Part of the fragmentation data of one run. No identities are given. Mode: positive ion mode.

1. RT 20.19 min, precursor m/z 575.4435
strong (>30%): 63.020 95.086 190.793 198.109 201.845

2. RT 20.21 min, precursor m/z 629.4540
strong (>30%): 89.060 204.819 316.127 355.059 516.436

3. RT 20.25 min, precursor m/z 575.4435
strong (>30%): 57.070 67.055 71.086 79.055 81.071 93.000 123.117 161.132 456.278 492.763

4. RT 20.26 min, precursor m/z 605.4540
strong (>30%): 55.055 57.071 69.071 71.086 81.070 83.086 85.102 95.086 97.102 109.102 111.117 123.117 237.109 558.976
medium (5-30%): 188.142 328.133 460.409 467.143

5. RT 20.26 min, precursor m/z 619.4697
strong (>30%): 70.089 83.959 199.065 214.206 284.265 326.331 410.315 515.671

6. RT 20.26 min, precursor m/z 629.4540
strong (>30%): 50.075 53.019 55.055 56.019 57.030 118.933 135.989 171.799 199.199 216.968 373.286 386.977

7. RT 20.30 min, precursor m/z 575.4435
strong (>30%): 67.055 69.071 71.086 81.071 83.086 95.086 109.102 123.117 147.117 161.132 311.223 370.353 424.654

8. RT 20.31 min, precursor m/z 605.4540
strong (>30%): 55.055 69.071 95.086 237.110 385.262
medium (5-30%): 54.994 57.051 60.089 84.883 135.116 209.205

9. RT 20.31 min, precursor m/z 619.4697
strong (>30%): 57.071 89.060 112.931 251.126 283.261 284.265 565.087

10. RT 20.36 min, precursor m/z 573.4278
strong (>30%): 69.070 95.086 205.084 219.797 299.074 463.031

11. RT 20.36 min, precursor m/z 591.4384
strong (>30%): 57.071 67.055 69.071 81.071 456.989

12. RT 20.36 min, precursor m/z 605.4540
strong (>30%): 55.055 57.071 69.071 81.070 237.109 547.926 591.663

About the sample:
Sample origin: Homo sapiens
MS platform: Q Exactive Plus
Extract: MTBE/methanol
Material: blood plasma
Dataset: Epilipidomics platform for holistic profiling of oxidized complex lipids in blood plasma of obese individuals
